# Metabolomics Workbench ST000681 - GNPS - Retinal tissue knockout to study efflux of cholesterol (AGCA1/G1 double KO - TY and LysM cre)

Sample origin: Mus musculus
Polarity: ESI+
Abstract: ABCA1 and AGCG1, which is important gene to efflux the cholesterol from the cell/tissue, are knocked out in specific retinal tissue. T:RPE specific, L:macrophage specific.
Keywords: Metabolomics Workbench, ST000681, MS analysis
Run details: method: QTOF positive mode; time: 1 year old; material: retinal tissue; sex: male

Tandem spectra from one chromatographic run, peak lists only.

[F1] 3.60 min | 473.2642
• 59.0637 : 559
• 165.0894 : 223
• 181.0255 : 217
• 310.3087 : 535
• 320.2976 : 205
• 332.2933 : 203
• 341.0921 : 230
• 358.3741 : 999
• 366.2542 : 216
• 366.2716 : 395
• 447.2891 : 940
• 464.3061 : 310
• 464.3707 : 281
• 473.2701 : 986

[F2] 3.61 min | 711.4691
• 59.0624 : 104
• 219.1746 : 44
• 301.1425 : 338
• 366.2656 : 36
• 413.2661 : 999
• 447.2949 : 42
• 473.2635 : 47
• 478.3899 : 265
• 691.2556 : 39
• 691.4141 : 211

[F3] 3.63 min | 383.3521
• 109.1021 : 140
• 127.1119 : 43
• 163.0742 : 33
• 298.3117 : 999
• 301.1413 : 284
• 302.1430 : 88
• 320.3017 : 42
• 337.1530 : 31
• 337.2144 : 85
• 343.1793 : 59
• 347.3168 : 31
• 365.1310 : 56
• 365.1454 : 36
• 365.3292 : 343

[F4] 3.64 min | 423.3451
• 259.1967 : 54
• 298.3112 : 505
• 301.1443 : 199
• 302.1510 : 46
• 337.2147 : 44
• 365.2307 : 71
• 365.3370 : 326
• 371.3176 : 347
• 383.2473 : 53
• 383.2921 : 51
• 383.3408 : 818
• 401.2109 : 80
• 401.3420 : 261
• 423.3456 : 999

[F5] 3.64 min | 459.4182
• 59.0633 : 85
• 298.3103 : 249
• 301.1404 : 130
• 357.2848 : 36
• 365.1419 : 36
• 365.2428 : 42
• 365.3326 : 203
• 371.2425 : 66
• 371.3133 : 180
• 383.2045 : 43
• 383.3382 : 538
• 401.2240 : 141
• 401.3422 : 234
• 423.3462 : 999

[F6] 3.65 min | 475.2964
• 59.0623 : 118
• 298.3117 : 325
• 301.1433 : 235
• 343.1677 : 107
• 365.3408 : 165
• 371.3153 : 133
• 383.2944 : 154
• 383.3290 : 585
• 383.3695 : 115
• 401.2113 : 157
• 401.3347 : 277
• 423.3441 : 999
• 459.4199 : 108
• 475.3004 : 139

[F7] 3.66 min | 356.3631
• 59.0636 : 391
• 152.0627 : 58
• 174.9885 : 76
• 233.0349 : 55
• 239.2385 : 143
• 285.2739 : 92
• 309.2793 : 999
• 327.0067 : 120
• 327.0787 : 454
• 327.2918 : 579
• 341.0917 : 143
• 341.3070 : 468
• 344.1779 : 106
• 344.3057 : 90

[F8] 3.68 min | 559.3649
• 301.1425 : 57
• 363.1752 : 53
• 381.3003 : 156
• 413.2659 : 999
• 429.2436 : 128
• 475.3007 : 63
• 492.3322 : 41
• 492.3953 : 36
• 492.4195 : 34
• 559.3617 : 136

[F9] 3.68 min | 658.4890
• 177.0925 : 140
• 307.1123 : 43
• 381.2996 : 102
• 413.2625 : 999
• 429.2401 : 124
• 475.3023 : 39
• 492.3964 : 45
• 559.3640 : 284
• 559.4312 : 58
• 658.4872 : 328

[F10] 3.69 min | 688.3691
• 541.1578 : 111
• 597.2152 : 317
• 653.2822 : 999
• 670.3094 : 164

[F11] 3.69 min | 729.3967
• 541.1569 : 87
• 597.2200 : 289
• 653.2803 : 999
• 670.3040 : 151
• 688.5240 : 39

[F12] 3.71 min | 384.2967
• 59.0523 : 99
• 59.0592 : 97
• 256.2664 : 138
• 301.1451 : 107
• 302.1368 : 90
• 302.1526 : 82
• 312.3253 : 999
• 341.3169 : 82
• 359.2109 : 364
• 359.3048 : 123
• 359.3733 : 491
• 367.2706 : 430
• 367.3588 : 242
• 384.2943 : 180

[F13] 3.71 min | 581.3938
• 59.0625 : 330
• 301.1449 : 219
• 302.1501 : 202
• 312.3278 : 999
• 359.2025 : 305
• 359.3773 : 221
• 367.2715 : 397
• 367.3693 : 186
• 384.2828 : 200
• 384.3350 : 872
• 505.3327 : 403
• 505.3603 : 131
• 505.3970 : 272
• 581.4002 : 292

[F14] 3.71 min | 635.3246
• 163.1114 : 67
• 219.1739 : 86
• 271.2027 : 77
• 303.1477 : 80
• 312.3277 : 242
• 367.2708 : 90
• 384.2865 : 73
• 384.3360 : 197
• 505.3420 : 113
• 523.2087 : 70
• 579.2595 : 267
• 581.2704 : 67
• 581.4002 : 130
• 635.3246 : 999

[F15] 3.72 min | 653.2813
• 219.1751 : 42
• 361.0918 : 36
• 367.2646 : 39
• 384.3293 : 41
• 467.1393 : 66
• 523.2005 : 147
• 579.2648 : 217
• 597.2222 : 37
• 635.3259 : 999
• 636.3249 : 142
• 653.2775 : 131

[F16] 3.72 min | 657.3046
• 384.3304 : 43
• 467.1280 : 42
• 523.1982 : 114
• 541.1638 : 77
• 579.2598 : 232
• 580.2692 : 30
• 597.2197 : 68
• 635.3219 : 999
• 636.3247 : 215
• 652.3436 : 33
• 652.3818 : 50
• 653.2786 : 249
• 653.4374 : 37
• 657.3024 : 460

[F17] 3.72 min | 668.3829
• 505.3286 : 50
• 523.1985 : 92
• 523.2257 : 55
• 579.2621 : 223
• 595.2869 : 58
• 597.2283 : 89
• 635.3255 : 999
• 636.3250 : 204
• 651.3578 : 517
• 652.3666 : 101
• 653.2863 : 322
• 653.4609 : 57
• 657.3056 : 850
• 668.3890 : 107

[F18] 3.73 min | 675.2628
• 353.1871 : 99
• 523.1934 : 102
• 579.2649 : 183
• 595.2856 : 113
• 635.3271 : 987
• 636.3315 : 183
• 651.3589 : 999
• 652.3545 : 82
• 653.2692 : 129
• 653.2958 : 105
• 657.2979 : 404
• 657.3286 : 243
• 668.3852 : 238
• 675.2599 : 168

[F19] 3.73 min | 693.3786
• 59.0629 : 141
• 413.2692 : 91
• 414.2701 : 161
• 415.2725 : 181
• 523.2010 : 93
• 579.2738 : 89
• 635.3269 : 626
• 636.3444 : 74
• 651.3554 : 690
• 653.2794 : 123
• 657.3041 : 487
• 668.3853 : 118
• 675.2631 : 352
• 693.3810 : 999

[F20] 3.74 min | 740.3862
• 301.1419 : 52
• 302.1412 : 62
• 413.2705 : 121
• 414.2696 : 178
• 415.2718 : 150
• 579.2636 : 79
• 595.2850 : 49
• 635.3284 : 309
• 636.3214 : 82
• 651.3541 : 318
• 657.3060 : 281
• 668.3947 : 90
• 675.2661 : 97
• 693.3801 : 999

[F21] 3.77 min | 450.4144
• 59.0631 : 999
• 60.0660 : 117
• 60.0836 : 82
• 151.0976 : 30
• 335.1252 : 55
• 347.3179 : 107
• 360.2936 : 152
• 395.2616 : 115
• 395.3877 : 458
• 412.2910 : 104
• 412.4128 : 45
• 450.4166 : 53

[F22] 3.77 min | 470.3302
• 151.0982 : 39
• 347.3144 : 183
• 360.2813 : 55
• 360.3044 : 75
• 395.2506 : 75
• 395.2720 : 76
• 395.3203 : 43
• 395.3890 : 417
• 412.2914 : 99
• 433.4024 : 37
• 450.3445 : 999
• 450.4081 : 105
• 453.3117 : 63
• 470.3347 : 211

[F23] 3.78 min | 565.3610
• 347.3149 : 191
• 360.2964 : 185
• 395.2682 : 110
• 395.3945 : 344
• 433.3927 : 73
• 435.3778 : 89
• 450.3418 : 999
• 450.4102 : 183
• 453.3044 : 157
• 453.4046 : 98
• 470.3315 : 261
• 470.3553 : 80
• 470.4195 : 112
• 565.3693 : 113

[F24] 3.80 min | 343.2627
• 147.1156 : 47
• 149.0267 : 49
• 163.0815 : 33
• 301.2915 : 158
• 302.1472 : 54
• 310.2178 : 40
• 310.3109 : 378
• 319.2993 : 509
• 336.1275 : 40
• 336.3259 : 999
• 343.2619 : 33

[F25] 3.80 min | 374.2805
• 301.2842 : 49
• 310.3100 : 182
• 319.3016 : 203
• 325.3094 : 35
• 336.3249 : 412
• 340.3553 : 35
• 341.0956 : 93
• 358.3076 : 999
• 358.3679 : 353

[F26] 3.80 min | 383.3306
• 301.1398 : 309
• 301.2834 : 35
• 310.3110 : 198
• 319.3014 : 281
• 325.3094 : 95
• 336.3247 : 587
• 341.0937 : 115
• 343.2586 : 56
• 357.2899 : 48
• 357.3347 : 35
• 358.3094 : 999
• 358.3688 : 353
• 374.2919 : 100
• 383.3308 : 671

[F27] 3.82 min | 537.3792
• 129.0557 : 81
• 147.0613 : 53
• 149.0219 : 203
• 385.3023 : 168
• 391.2868 : 273
• 403.2995 : 75
• 426.3354 : 67
• 451.3660 : 54
• 478.2751 : 46
• 478.3904 : 999
• 500.3723 : 64
• 500.3888 : 84
• 500.4353 : 63
• 537.3810 : 75

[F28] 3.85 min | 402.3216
• 149.0244 : 39
• 150.0263 : 53
• 151.0295 : 54
• 152.0328 : 23
• 195.1217 : 43
• 319.3011 : 20
• 377.3260 : 47
• 385.1925 : 14
• 385.2965 : 287
• 394.2117 : 17
• 394.2424 : 23
• 394.2953 : 167
• 394.3694 : 83
• 402.3198 : 999

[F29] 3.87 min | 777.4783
• 163.1107 : 111
• 179.1063 : 212
• 217.1587 : 103
• 219.1742 : 999
• 385.2943 : 142
• 402.3218 : 454
• 427.2780 : 130
• 468.2142 : 96
• 524.2747 : 320
• 592.2632 : 118
• 630.3164 : 95
• 648.3293 : 629
• 704.3850 : 77
• 777.4842 : 936

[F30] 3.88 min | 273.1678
• 59.0637 : 202
• 71.0870 : 20
• 118.0849 : 51
• 123.0767 : 17
• 171.1138 : 61
• 261.1051 : 76
• 261.1136 : 278
• 261.1434 : 101
• 261.1571 : 25
• 273.1659 : 999
